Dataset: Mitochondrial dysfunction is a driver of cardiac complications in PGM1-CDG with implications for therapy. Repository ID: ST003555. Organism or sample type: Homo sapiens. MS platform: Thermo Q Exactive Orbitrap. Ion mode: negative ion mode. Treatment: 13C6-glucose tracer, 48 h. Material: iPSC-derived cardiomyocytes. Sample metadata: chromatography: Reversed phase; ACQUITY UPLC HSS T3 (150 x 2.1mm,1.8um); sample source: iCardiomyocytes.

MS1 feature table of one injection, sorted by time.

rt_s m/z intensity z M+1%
1494 138.093 7.9e5 - -
1494 209.118 8.5e5 - -
1494 197.118 7.6e5 - -
1494 113.097 5.7e5 - -
1494 483.308 5.4e5 - -
1495 226.139 1.1e6 - -
1495 296.150 9.8e5 - -
1495 142.087 7.3e5 - -
1495 226.151 1.0e6 - -
1496 243.179 9.4e5 - -
1497 155.072 1.5e6 - -
1497 99.009 4.6e5 - -
1497 312.181 3.6e6 1 18
1497 236.096 9.0e5 - -
1497 524.343 4.6e5 - -
1498 359.291 4.7e5 - -
1498 227.176 2.7e6 - -
1498 356.207 2.7e6 1 22
1498 131.944 2.4e6 - -
1498 266.140 8.9e5 - -
1499 222.150 1.4e6 1 14
1499 213.150 1.2e6 - -
1499 298.166 1.1e6 - -
1499 352.158 5.3e5 - -
1499 256.119 6.6e5 - -
1502 228.160 1.4e7 1 14
1502 210.145 8.6e5 - -
1503 268.155 5.0e6 1 16
1503 272.187 2.2e6 - -
1503 282.198 5.7e5 - -
1505 507.345 1.6e6 - -
1505 574.387 7.8e5 1 38
1505 407.255 7.4e5 - -
1505 304.176 4.5e5 - -
1506 256.155 1.3e7 1 14
1506 132.924 5.5e6 - -
1506 354.191 2.4e6 1 19
1506 128.950 1.2e6 - -
1506 99.009 4.8e5 - -
1507 223.095 4.6e6 1 10
1507 225.150 1.1e6 - -
1507 424.307 4.6e5 - -
1507 354.264 4.5e5 - -
1507 254.176 6.3e6 - -
1507 347.233 1.5e6 - -
1507 155.002 1.5e6 - -
1508 255.171 5.9e5 - -
1509 305.098 4.6e5 - -
1509 367.296 1.3e6 1 25
1509 255.179 8.4e5 - -
1512 522.356 2.1e6 1 32
1512 187.134 5.9e5 - -
1513 183.139 1.3e6 - -
1513 295.202 1.3e7 1 18
1513 303.229 2.4e6 1 16
1513 239.177 1.5e6 - -
1513 285.218 5.9e5 - -
1516 116.929 9.7e6 - -
1516 284.150 2.1e6 1 14
1516 298.275 6.2e5 - -
1516 160.106 6.1e5 - -
1516 208.101 7.2e5 - -
1516 201.150 6.7e5 - -
1516 194.155 4.9e5 - -
1517 239.129 8.9e5 - -
1517 209.106 1.1e6 - -
1517 264.160 8.8e5 - -
1517 295.155 6.6e5 - -
1517 210.146 6.1e5 - -
1518 143.108 1.3e7 1 8
1518 340.212 6.3e6 1 19
1518 284.186 2.9e6 1 16
1518 153.092 1.1e6 - -
1518 220.134 5.1e5 - -
1519 237.161 5.2e5 - -
1520 302.233 5.0e5 - -
1520 328.249 5.4e5 - -
1521 226.139 4.5e5 - -
1521 296.186 1.2e7 1 16
1521 151.077 6.0e5 - -
1522 301.213 1.5e6 1 17
1522 241.192 1.2e6 1 15
1522 119.035 4.3e6 - -
1522 297.218 1.8e6 1 21
1522 243.171 1.7e6 1 15
1523 425.338 1.5e7 1 24
1523 303.192 1.8e6 - -
1523 411.323 1.1e6 1 25
1523 293.187 5.8e5 - -
1523 341.208 4.7e5 - -
1523 592.470 4.6e5 - -
1524 143.108 9.8e6 - -
1524 226.181 2.1e6 1 17
1524 207.150 1.5e6 1 15
1524 277.192 5.3e5 - -
1524 98.061 4.5e6 - -
1524 312.127 1.6e6 1 15
1525 154.124 1.0e6 - -
1525 536.371 7.0e5 1 37
1526 288.181 5.6e6 1 16
1526 267.179 1.2e6 - -
1526 469.329 7.9e5 1 39
1526 503.311 6.7e5 - -
1526 322.163 3.5e6 1 16
1526 481.329 3.2e6 1 29
1526 467.313 2.6e6 1 28
1526 184.171 2.0e6 1 13
1526 399.286 9.1e5 - -
1526 521.360 8.0e5 - -
1526 537.355 6.5e5 - -
1526 451.318 5.4e5 - -
1526 606.486 5.0e5 1 44
1527 413.302 1.6e6 1 26
1527 171.122 9.0e5 - -
1527 236.202 5.9e5 - -
1527 489.295 5.8e5 - -
1528 269.195 7.2e5 - -
1528 253.144 6.3e5 - -
1528 498.355 1.8e6 1 26
1528 242.165 5.8e5 - -
1529 257.187 4.1e6 - -
1529 171.150 1.8e6 - -
1529 240.167 6.8e5 - -
1529 268.192 4.4e6 - -
1529 317.208 2.1e6 1 18
1529 85.030 9.6e5 - -
1529 484.340 8.9e5 - -
1530 266.176 7.8e6 - -
1530 342.191 7.0e5 - -
1530 210.114 6.0e5 - -
1530 385.307 1.2e6 - -
1530 233.118 9.9e5 - -
1530 258.190 5.8e5 - -
1532 350.233 1.3e6 - -
1533 73.030 4.1e6 - -
1533 325.213 1.1e6 1 19
1533 386.254 5.9e5 - -
1533 523.376 4.0e6 1 29
1533 525.392 1.9e6 1 27
1533 139.077 1.8e6 - -
1533 511.376 1.4e6 - -
1533 370.223 1.0e6 1 25
1533 318.184 8.7e5 - -
1533 280.155 7.7e5 - -
1534 284.223 7.2e6 1 17
1534 142.124 5.7e6 1 10
1534 509.360 3.1e6 1 31
1534 524.408 9.1e5 1 36
1534 344.243 1.0e7 1 19
1534 510.392 7.4e5 - -
1534 266.212 5.4e5 - -
1535 343.259 1.3e7 1 18
1535 284.132 9.6e5 - -
1535 512.380 4.6e5 - -
1536 283.239 3.1e6 - -
1536 198.150 2.7e6 1 13
1537 337.285 1.1e6 - -
1537 319.215 6.2e5 - -
1537 342.300 1.3e7 1 22
1537 339.228 2.0e6 1 18
1539 309.170 5.0e5 - -
1539 222.114 7.3e5 - -
1539 320.199 4.5e5 - -
1540 73.030 3.7e6 - -
1541 211.134 1.1e7 1 13
1541 127.113 5.2e5 - -
1542 183.139 1.7e6 1 13
1542 194.119 5.5e5 - -
1543 145.087 1.8e6 - -
1544 373.270 4.7e5 - -
1544 338.197 8.7e5 1 21
1545 328.285 1.1e7 1 21
1545 302.197 2.0e6 1 17
1545 201.150 1.4e6 - -
1545 314.197 1.2e6 - -
1545 379.223 4.9e5 - -
1545 381.239 4.5e5 - -
1545 223.020 1.7e6 - -
1546 193.123 5.5e5 - -
1547 127.001 1.8e6 - -
1547 196.171 1.3e6 - -
1547 299.197 4.4e5 - -
1549 286.202 1.8e6 - -
1549 327.228 2.1e6 1 18
1550 73.030 3.4e6 - -
1551 371.255 2.6e6 1 24
1551 223.134 7.3e5 - -
1552 242.176 1.5e7 1 15
1552 298.166 1.5e6 - -
1552 262.145 6.5e5 - -
1553 312.218 2.6e6 1 18
1553 252.197 1.9e6 1 17
1554 292.155 1.8e6 1 16
1554 359.254 2.2e6 1 24
1554 354.191 1.2e6 1 23
1555 264.197 3.4e6 1 17
1555 223.083 6.6e5 - -
1555 155.108 5.2e5 - -
1556 251.213 1.4e6 1 16
1556 298.275 1.2e6 - -
